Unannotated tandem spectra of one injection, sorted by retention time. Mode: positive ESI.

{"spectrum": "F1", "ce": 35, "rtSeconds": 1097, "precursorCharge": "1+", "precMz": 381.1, "m_z": [201.0, 219.0, 235.2, 251.1, 275.2, 305.2, 319.1, 337.0, 345.3, 362.8], "rel": [100, 94, 9, 52, 21, 10, 15, 12, 16, 79]}

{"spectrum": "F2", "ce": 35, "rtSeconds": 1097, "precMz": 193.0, "m_z": [146.8, 156.9, 164.9, 174.9], "rel": [11, 4, 3, 100]}

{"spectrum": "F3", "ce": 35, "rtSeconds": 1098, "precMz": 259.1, "m_z": [129.9, 241.0], "rel": [100, 4]}

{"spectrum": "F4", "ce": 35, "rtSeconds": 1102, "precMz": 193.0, "m_z": [146.8, 156.9, 165.0, 174.9], "rel": [11, 3, 2, 100]}

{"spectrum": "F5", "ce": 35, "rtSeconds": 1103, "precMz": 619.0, "m_z": [319.1, 337.0, 409.2, 427.0, 439.0, 443.0, 447.5, 600.6], "rel": [5, 4, 3, 100, 25, 5, 6, 17]}

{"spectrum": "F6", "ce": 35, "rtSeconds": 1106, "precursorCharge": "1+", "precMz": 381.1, "m_z": [200.9, 218.9, 234.2, 250.9, 275.0, 335.2, 336.9, 353.4, 362.3, 363.0], "rel": [90, 100, 10, 31, 20, 12, 16, 12, 23, 93]}

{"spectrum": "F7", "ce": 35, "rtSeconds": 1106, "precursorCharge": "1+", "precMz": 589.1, "m_z": [277.0, 307.0, 319.0, 336.9, 366.9, 390.9, 397.1, 409.0, 427.0, 571.1], "rel": [14, 17, 4, 7, 23, 12, 18, 59, 100, 5]}

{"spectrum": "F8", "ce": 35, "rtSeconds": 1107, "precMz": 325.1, "m_z": [212.1, 268.1, 269.2, 271.0, 288.9], "rel": [3, 100, 18, 2, 7]}

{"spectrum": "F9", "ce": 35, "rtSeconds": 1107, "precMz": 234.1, "m_z": [164.1, 185.9, 188.0, 189.1, 190.0, 192.0, 198.0, 206.0, 215.9, 217.0], "rel": [11, 6, 30, 10, 13, 11, 10, 46, 100, 10]}

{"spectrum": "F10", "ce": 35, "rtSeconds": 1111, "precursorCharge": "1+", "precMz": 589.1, "m_z": [277.0, 306.9, 319.0, 336.8, 366.9, 391.1, 397.0, 409.1, 427.0, 571.1], "rel": [13, 23, 6, 10, 27, 13, 23, 67, 100, 5]}

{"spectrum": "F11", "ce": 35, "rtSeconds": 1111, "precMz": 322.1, "m_z": [130.0, 176.0, 193.0, 304.1], "rel": [100, 6, 10, 4]}

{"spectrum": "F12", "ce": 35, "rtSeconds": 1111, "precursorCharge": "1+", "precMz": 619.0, "m_z": [336.9, 367.0, 409.3, 420.9, 424.9, 427.1, 439.0, 443.1, 600.6], "rel": [3, 2, 5, 2, 2, 100, 26, 5, 15]}

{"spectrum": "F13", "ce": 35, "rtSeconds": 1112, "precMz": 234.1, "m_z": [174.0, 188.0, 189.0, 190.1, 192.0, 193.0, 204.0, 206.1, 216.0, 217.0], "rel": [10, 32, 7, 6, 8, 4, 5, 34, 100, 8]}

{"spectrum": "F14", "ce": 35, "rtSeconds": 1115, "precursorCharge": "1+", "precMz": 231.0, "m_z": [140.1, 143.1, 149.0, 184.9, 188.9, 189.9, 203.1, 212.6, 213.2, 214.2], "rel": [40, 15, 22, 59, 32, 16, 31, 78, 100, 40]}

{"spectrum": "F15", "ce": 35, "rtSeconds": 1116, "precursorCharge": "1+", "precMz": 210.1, "m_z": [174.9, 192.8], "rel": [6, 100]}

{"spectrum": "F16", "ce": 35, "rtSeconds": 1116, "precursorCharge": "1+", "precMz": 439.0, "m_z": [305.0, 314.9, 333.0, 376.9, 394.0, 395.0, 403.0, 420.9], "rel": [4, 2, 8, 4, 6, 5, 10, 100]}

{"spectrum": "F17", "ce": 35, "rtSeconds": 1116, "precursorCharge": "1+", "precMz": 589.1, "m_z": [277.0, 306.9, 319.1, 336.9, 366.9, 391.0, 397.0, 409.0, 427.0, 571.1], "rel": [15, 26, 5, 10, 25, 18, 24, 67, 100, 7]}

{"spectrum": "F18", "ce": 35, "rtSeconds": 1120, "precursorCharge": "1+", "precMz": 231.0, "m_z": [86.8, 97.9, 130.9, 143.0, 173.1, 188.2, 200.9, 203.0, 212.5, 213.1], "rel": [8, 12, 9, 19, 13, 11, 8, 41, 49, 100]}

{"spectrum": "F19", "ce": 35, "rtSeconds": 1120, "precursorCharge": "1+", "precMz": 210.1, "m_z": [174.9, 192.8], "rel": [5, 100]}

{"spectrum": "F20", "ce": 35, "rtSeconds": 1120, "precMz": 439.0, "m_z": [305.0, 333.0, 377.0, 394.0, 395.1, 403.0, 420.9], "rel": [3, 8, 5, 13, 5, 11, 100]}

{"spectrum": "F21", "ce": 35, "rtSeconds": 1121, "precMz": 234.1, "m_z": [89.9, 174.0, 188.0, 192.0, 193.0, 198.0, 206.1, 215.5, 216.1, 217.1], "rel": [9, 13, 39, 10, 9, 7, 19, 16, 100, 19]}

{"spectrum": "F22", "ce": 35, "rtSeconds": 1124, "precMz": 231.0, "m_z": [129.2, 171.0, 184.7, 189.1, 195.2, 203.1, 212.2, 213.0, 214.1, 219.0], "rel": [25, 22, 63, 51, 62, 83, 100, 96, 67, 65]}

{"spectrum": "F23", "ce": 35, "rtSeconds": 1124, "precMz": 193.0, "m_z": [146.9, 156.9, 165.0, 174.9], "rel": [9, 2, 2, 100]}

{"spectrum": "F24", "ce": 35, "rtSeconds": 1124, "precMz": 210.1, "m_z": [174.9, 192.8], "rel": [7, 100]}

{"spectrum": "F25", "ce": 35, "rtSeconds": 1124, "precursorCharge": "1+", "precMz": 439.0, "m_z": [305.0, 333.0, 376.9, 394.0, 395.1, 403.0, 420.9], "rel": [3, 8, 4, 7, 7, 10, 100]}

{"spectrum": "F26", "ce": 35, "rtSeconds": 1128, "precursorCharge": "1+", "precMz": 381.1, "m_z": [129.1, 200.9, 218.9, 233.9, 251.2, 260.3, 319.0, 335.4, 337.1, 363.1], "rel": [15, 94, 87, 18, 22, 14, 17, 14, 22, 100]}

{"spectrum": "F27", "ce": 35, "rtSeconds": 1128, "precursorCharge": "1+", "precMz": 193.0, "m_z": [147.0, 156.8, 174.8], "rel": [9, 3, 100]}

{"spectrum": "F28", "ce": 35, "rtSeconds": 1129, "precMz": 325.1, "m_z": [162.8, 212.0, 268.1, 269.2, 271.0, 288.8], "rel": [2, 3, 100, 17, 3, 9]}

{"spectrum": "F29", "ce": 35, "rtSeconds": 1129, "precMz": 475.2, "m_z": [271.1, 330.9, 359.9, 377.2, 395.3, 411.3, 429.1, 447.3, 456.9, 457.5], "rel": [76, 35, 38, 41, 29, 35, 45, 32, 100, 41]}

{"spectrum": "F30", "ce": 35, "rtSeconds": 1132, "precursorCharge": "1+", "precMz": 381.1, "m_z": [175.6, 200.9, 219.0, 251.1, 293.2, 307.2, 337.0, 345.1, 362.3, 363.1], "rel": [6, 100, 50, 27, 9, 6, 30, 6, 18, 73]}

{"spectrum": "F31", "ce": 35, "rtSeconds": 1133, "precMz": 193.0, "m_z": [146.8, 157.0, 164.9, 174.9], "rel": [12, 4, 2, 100]}

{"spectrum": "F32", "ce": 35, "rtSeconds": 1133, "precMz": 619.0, "m_z": [319.2, 337.0, 409.2, 427.1, 439.1, 600.1, 601.0], "rel": [3, 3, 4, 100, 28, 5, 4]}

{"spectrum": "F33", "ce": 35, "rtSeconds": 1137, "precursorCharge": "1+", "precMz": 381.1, "m_z": [201.0, 216.7, 219.0, 251.0, 267.1, 275.1, 318.9, 337.1, 345.2, 362.9], "rel": [79, 9, 49, 22, 6, 6, 6, 20, 19, 100]}

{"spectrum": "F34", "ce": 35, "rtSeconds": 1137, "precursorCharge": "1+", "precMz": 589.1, "m_z": [277.0, 307.0, 319.1, 336.9, 366.9, 391.0, 397.0, 409.0, 427.1, 571.1], "rel": [14, 24, 4, 5, 25, 12, 23, 59, 100, 7]}

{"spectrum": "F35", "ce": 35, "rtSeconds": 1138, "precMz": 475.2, "m_z": [132.6, 302.0, 312.8, 344.4, 345.2, 346.1, 371.0, 377.0, 434.0, 457.0], "rel": [28, 34, 29, 31, 33, 50, 51, 48, 34, 100]}

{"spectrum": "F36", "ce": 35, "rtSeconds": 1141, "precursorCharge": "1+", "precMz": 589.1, "m_z": [277.1, 306.9, 336.9, 367.0, 391.0, 397.0, 408.4, 409.0, 427.1, 571.0], "rel": [7, 20, 11, 23, 12, 23, 6, 62, 100, 7]}

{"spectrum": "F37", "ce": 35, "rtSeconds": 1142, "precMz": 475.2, "m_z": [262.1, 331.2, 371.3, 412.3, 415.0, 419.0, 429.4, 438.8, 447.6, 457.2], "rel": [18, 56, 98, 69, 39, 23, 49, 28, 63, 100]}

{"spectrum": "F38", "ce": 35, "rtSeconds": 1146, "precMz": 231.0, "m_z": [140.0, 170.9, 185.1, 188.0, 189.0, 195.0, 203.1, 212.1, 213.1, 214.2], "rel": [35, 40, 49, 19, 39, 22, 40, 54, 100, 30]}

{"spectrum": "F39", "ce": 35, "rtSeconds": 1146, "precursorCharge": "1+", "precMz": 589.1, "m_z": [276.9, 306.9, 319.0, 336.8, 367.0, 391.1, 397.0, 409.1, 426.5, 427.1], "rel": [10, 24, 8, 10, 32, 20, 27, 72, 8, 100]}

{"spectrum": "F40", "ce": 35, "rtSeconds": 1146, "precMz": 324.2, "m_z": [212.1, 268.2], "rel": [3, 100]}

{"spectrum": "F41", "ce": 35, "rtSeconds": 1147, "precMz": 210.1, "m_z": [174.9, 192.9], "rel": [7, 100]}

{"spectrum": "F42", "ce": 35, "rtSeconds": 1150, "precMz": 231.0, "m_z": [140.1, 171.0, 185.0, 189.0, 189.8, 195.0, 203.2, 212.1, 213.0, 214.1], "rel": [12, 20, 32, 19, 13, 18, 36, 61, 100, 16]}

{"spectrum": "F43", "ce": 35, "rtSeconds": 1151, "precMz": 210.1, "m_z": [174.9, 192.8], "rel": [6, 100]}

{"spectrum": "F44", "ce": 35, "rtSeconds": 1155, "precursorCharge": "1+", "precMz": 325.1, "m_z": [162.8, 212.0, 268.1, 269.1, 271.0, 288.9, 307.2], "rel": [2, 4, 100, 18, 3, 11, 2]}

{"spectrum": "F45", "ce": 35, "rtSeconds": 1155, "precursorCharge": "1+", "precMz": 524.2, "m_z": [164.9, 182.0, 361.7], "rel": [13, 100, 3]}

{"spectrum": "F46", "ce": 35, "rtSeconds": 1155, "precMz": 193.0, "m_z": [146.9, 157.0, 165.0, 174.8, 176.0], "rel": [16, 5, 4, 100, 2]}

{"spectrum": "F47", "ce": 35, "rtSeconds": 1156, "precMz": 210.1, "m_z": [174.8, 192.8], "rel": [6, 100]}

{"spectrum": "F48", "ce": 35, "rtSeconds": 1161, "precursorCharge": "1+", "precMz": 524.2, "m_z": [165.0, 182.0], "rel": [19, 100]}

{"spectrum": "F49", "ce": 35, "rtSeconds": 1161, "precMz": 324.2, "m_z": [212.1, 268.1], "rel": [4, 100]}

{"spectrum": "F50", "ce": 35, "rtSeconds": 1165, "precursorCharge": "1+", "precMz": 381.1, "m_z": [200.9, 219.0, 251.1, 309.0, 321.0, 335.1, 337.0, 345.1, 353.2, 362.9], "rel": [70, 82, 35, 9, 10, 11, 10, 24, 11, 100]}

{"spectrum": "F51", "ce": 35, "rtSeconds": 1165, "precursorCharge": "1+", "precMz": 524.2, "m_z": [164.9, 182.0], "rel": [14, 100]}

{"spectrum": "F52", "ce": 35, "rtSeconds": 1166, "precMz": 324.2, "m_z": [212.1, 268.1], "rel": [3, 100]}

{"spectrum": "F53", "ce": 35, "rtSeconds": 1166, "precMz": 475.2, "m_z": [133.1, 162.0, 224.9, 301.1, 312.9, 355.3, 429.2, 446.8, 457.1, 466.1], "rel": [30, 27, 31, 38, 42, 45, 31, 20, 100, 49]}

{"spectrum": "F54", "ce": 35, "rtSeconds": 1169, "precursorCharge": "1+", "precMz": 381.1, "m_z": [201.0, 219.0, 233.1, 250.9, 321.0, 335.2, 337.1, 345.1, 362.9, 363.5], "rel": [82, 100, 10, 32, 10, 14, 24, 18, 80, 11]}

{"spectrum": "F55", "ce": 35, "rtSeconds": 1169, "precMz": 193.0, "m_z": [146.9, 147.9, 156.9, 164.9, 174.9, 176.0], "rel": [25, 3, 9, 9, 100, 4]}

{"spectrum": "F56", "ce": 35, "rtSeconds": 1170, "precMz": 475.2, "m_z": [171.7, 193.1, 260.6, 262.9, 269.0, 290.0, 338.2, 403.4, 439.0, 457.2], "rel": [71, 35, 32, 47, 51, 54, 31, 42, 59, 100]}

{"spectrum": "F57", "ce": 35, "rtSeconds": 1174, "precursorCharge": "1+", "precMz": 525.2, "m_z": [165.1, 166.1, 181.9, 183.0, 317.0, 345.1, 363.0, 427.1, 461.1, 478.9], "rel": [14, 6, 99, 100, 3, 4, 6, 12, 3, 3]}

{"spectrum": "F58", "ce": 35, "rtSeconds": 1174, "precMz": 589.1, "m_z": [277.0, 306.9, 319.1, 336.9, 366.9, 391.0, 396.9, 409.1, 427.1, 570.9], "rel": [11, 23, 5, 8, 17, 24, 20, 68, 100, 10]}

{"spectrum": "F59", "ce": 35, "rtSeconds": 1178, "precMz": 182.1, "m_z": [135.9, 164.9], "rel": [25, 100]}

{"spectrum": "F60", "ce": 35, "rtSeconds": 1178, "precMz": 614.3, "m_z": [246.3, 252.1, 307.1, 349.7, 381.2, 392.1, 415.6, 434.2, 517.9, 570.8], "rel": [43, 78, 61, 25, 34, 41, 50, 19, 100, 25]}

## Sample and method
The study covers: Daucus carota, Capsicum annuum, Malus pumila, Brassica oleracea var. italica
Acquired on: LTQ-FT (Thermo Fisher Scientific)
Sample: organism: Fragaria x ananassa; isolate: KDRI2022_SE62_KP015; tissue: fruit
Data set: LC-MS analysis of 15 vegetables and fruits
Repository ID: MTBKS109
